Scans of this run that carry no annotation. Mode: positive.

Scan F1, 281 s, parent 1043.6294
peak, ProductMz, I
1, 566.311, 17
2, 545.336, 24
3, 544.333, 64
4, 528.317, 21
5, 527.322, 54
6, 526.319, 180
7, 510.313, 53
8, 509.311, 192
9, 508.308, 557
10, 493.299, 19
11, 492.301, 93
12, 491.300, 334
13, 490.297, 1000
14, 482.295, 19
15, 465.284, 32
16, 464.281, 108
17, 365.282, 37
18, 126.020, 17

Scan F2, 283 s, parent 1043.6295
peak, ProductMz, I
1, 566.314, 31
2, 545.326, 26
3, 544.330, 57
4, 544.273, 34
5, 527.320, 47
6, 526.321, 145
7, 510.310, 40
8, 509.311, 151
9, 508.307, 534
10, 492.302, 88
11, 491.301, 339
12, 490.298, 1000
13, 488.284, 24
14, 482.288, 23
15, 465.289, 26
16, 464.279, 105
17, 365.277, 23
18, 126.019, 23

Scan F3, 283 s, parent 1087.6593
peak, ProductMz, I
1, 589.304, 28
2, 588.295, 89
3, 567.313, 44
4, 566.317, 63
5, 544.329, 69
6, 527.327, 57
7, 526.317, 193
8, 510.298, 59
9, 509.311, 170
10, 509.253, 35
11, 508.308, 591
12, 506.294, 32
13, 493.291, 33
14, 492.299, 88
15, 491.302, 302
16, 490.299, 1000
17, 488.284, 44
18, 365.283, 28

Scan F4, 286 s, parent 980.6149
peak, ProductMz, I
1, 498.299, 43
2, 497.293, 153
3, 479.281, 89
4, 450.308, 32
5, 449.307, 102
6, 448.305, 388
7, 435.341, 30
8, 431.300, 113
9, 430.293, 442
10, 419.343, 34
11, 418.338, 299
12, 417.335, 1000
13, 412.288, 63
14, 401.331, 33
15, 400.327, 259
16, 399.324, 914
17, 355.262, 56
18, 337.249, 49

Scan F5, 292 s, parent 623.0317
peak, ProductMz, I
1, 623.032, 1000
2, 558.019, 304
3, 541.011, 128
4, 540.005, 979
5, 478.976, 57
6, 477.987, 384
7, 475.995, 246
8, 457.982, 54
9, 455.988, 171
10, 415.971, 133
11, 413.976, 133
12, 395.964, 51
13, 393.970, 200
14, 353.950, 70
15, 351.958, 97
16, 331.954, 118
17, 289.942, 53
18, 287.944, 42

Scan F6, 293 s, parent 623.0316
peak, ProductMz, I
1, 623.032, 1000
2, 558.015, 367
3, 541.012, 112
4, 540.006, 938
5, 495.335, 73
6, 478.989, 59
7, 477.986, 385
8, 475.993, 215
9, 457.982, 64
10, 455.985, 205
11, 415.967, 156
12, 413.977, 138
13, 393.970, 246
14, 351.961, 99
15, 331.953, 104
16, 289.942, 68
17, 262.131, 66
18, 261.128, 442

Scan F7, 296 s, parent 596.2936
peak, ProductMz, I
1, 596.293, 1000
2, 594.278, 159
3, 594.187, 23
4, 579.283, 57
5, 578.282, 97
6, 576.277, 22
7, 560.290, 39
8, 560.240, 22
9, 542.271, 21
10, 526.297, 19
11, 526.266, 16
12, 377.225, 23
13, 373.199, 45
14, 373.155, 17
15, 245.080, 22
16, 239.143, 22
17, 147.999, 31
18, 126.020, 32

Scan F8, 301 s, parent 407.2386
peak, ProductMz, I
1, 407.236, 1000
2, 405.219, 169
3, 265.153, 86
4, 239.054, 67
5, 221.071, 64
6, 203.135, 60
7, 185.124, 86
8, 173.128, 105
9, 157.096, 70
10, 155.085, 67
11, 141.061, 71
12, 135.116, 73
13, 131.079, 76
14, 129.110, 60
15, 126.019, 87
16, 109.096, 63
17, 99.079, 86
18, 97.057, 64

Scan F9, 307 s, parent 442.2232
peak, ProductMz, I
1, 427.316, 103
2, 424.206, 112
3, 362.096, 55
4, 319.234, 61
5, 317.210, 76
6, 316.224, 463
7, 316.156, 68
8, 253.201, 48
9, 225.145, 49
10, 188.062, 50
11, 171.109, 60
12, 169.098, 53
13, 148.002, 1000
14, 145.100, 72
15, 119.082, 92
16, 105.071, 79
17, 100.074, 74
18, 95.043, 56

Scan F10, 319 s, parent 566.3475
peak, ProductMz, I
1, 546.315, 59
2, 531.302, 48
3, 530.312, 146
4, 529.310, 336
5, 528.311, 678
6, 527.304, 52
7, 405.309, 52
8, 253.200, 66
9, 173.133, 54
10, 159.115, 71
11, 157.098, 52
12, 149.998, 62
13, 149.009, 50
14, 148.002, 1000
15, 131.081, 45
16, 126.020, 85
17, 120.078, 44
18, 105.071, 46

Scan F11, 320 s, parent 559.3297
peak, ProductMz, I
1, 526.295, 103
2, 507.301, 114
3, 506.302, 403
4, 505.296, 1000
5, 504.312, 76
6, 397.200, 56
7, 379.299, 166
8, 255.210, 103
9, 241.194, 88
10, 227.177, 85
11, 215.179, 68
12, 213.162, 149
13, 201.163, 75
14, 199.144, 77
15, 159.115, 90
16, 148.002, 69
17, 147.114, 56
18, 145.098, 75

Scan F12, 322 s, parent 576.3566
peak, ProductMz, I
1, 523.304, 76
2, 507.295, 105
3, 506.298, 314
4, 505.298, 1000
5, 411.213, 26
6, 397.315, 28
7, 397.206, 35
8, 379.298, 131
9, 255.209, 68
10, 241.194, 70
11, 227.174, 64
12, 215.181, 28
13, 213.163, 106
14, 199.144, 42
15, 187.149, 27
16, 173.132, 28
17, 159.116, 44
18, 145.098, 45

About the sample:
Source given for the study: animalia
Acquired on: maXis
Preparation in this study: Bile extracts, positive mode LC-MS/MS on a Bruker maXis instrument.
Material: bile
Method: positive mode LC-MS/MS, maXis
Dataset: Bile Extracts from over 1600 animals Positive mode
